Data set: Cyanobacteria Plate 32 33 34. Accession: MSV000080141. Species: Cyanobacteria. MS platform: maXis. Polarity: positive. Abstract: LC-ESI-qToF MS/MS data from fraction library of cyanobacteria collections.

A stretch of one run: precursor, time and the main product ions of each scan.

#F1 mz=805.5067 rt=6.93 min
dominant (over 70%) | 493.278
major (30 to 70%) | 475.267
minor (10 to 30%) | 341.209; 494.281
trace (up to 10%) | 157.046; 335.218; 342.212; 393.189; 476.270; 495.283

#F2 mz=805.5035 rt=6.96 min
dominant (over 70%) | 493.278
major (30 to 70%) | 475.266
minor (10 to 30%) | 341.208; 476.272; 494.279
trace (up to 10%) | 157.048; 335.220; 337.107; 393.189; 495.284

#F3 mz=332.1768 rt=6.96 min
dominant (over 70%) | 161.132; 235.209
major (30 to 70%) | 105.070; 125.133; 149.059; 150.064; 217.191; 275.194

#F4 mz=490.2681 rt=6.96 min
dominant (over 70%) | 341.209; 475.266
major (30 to 70%) | 221.189
minor (10 to 30%) | 157.048; 254.076; 342.211; 393.189; 453.283; 476.272
trace (up to 10%) | 333.237

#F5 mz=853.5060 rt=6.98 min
dominant (over 70%) | 493.277
major (30 to 70%) | 494.280
minor (10 to 30%) | 341.209; 475.267
trace (up to 10%) | 157.049; 342.208; 393.190; 475.337; 476.271; 495.284

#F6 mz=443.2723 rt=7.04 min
dominant (over 70%) | 188.053
major (30 to 70%) | 411.245
minor (10 to 30%) | 173.031; 189.056; 412.255; 443.275
trace (up to 10%) | 121.083; 205.080; 206.082; 383.220

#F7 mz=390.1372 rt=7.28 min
dominant (over 70%) | 390.137
trace (up to 10%) | 311.255; 354.163; 357.236

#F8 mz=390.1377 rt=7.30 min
dominant (over 70%) | 390.136
trace (up to 10%) | 149.021; 153.055; 311.251; 312.261; 332.137; 354.165; 357.245; 358.243; 374.216

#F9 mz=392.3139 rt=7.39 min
dominant (over 70%) | 392.312
major (30 to 70%) | 221.176; 390.137
minor (10 to 30%) | 220.167; 236.161; 250.176; 374.303
trace (up to 10%) | 178.123; 238.180; 276.195

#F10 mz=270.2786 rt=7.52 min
dominant (over 70%) | 229.216; 270.280
minor (10 to 30%) | 211.208; 230.219; 247.226
trace (up to 10%) | 139.113; 159.136; 173.149; 186.111; 248.229

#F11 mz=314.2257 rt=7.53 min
dominant (over 70%) | 314.226
trace (up to 10%) | 100.074; 109.100; 278.248; 312.232

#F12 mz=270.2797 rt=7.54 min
dominant (over 70%) | 270.280
major (30 to 70%) | 229.216
minor (10 to 30%) | 230.218; 247.226
trace (up to 10%) | 95.085; 123.114; 172.100; 186.111; 211.207; 248.232
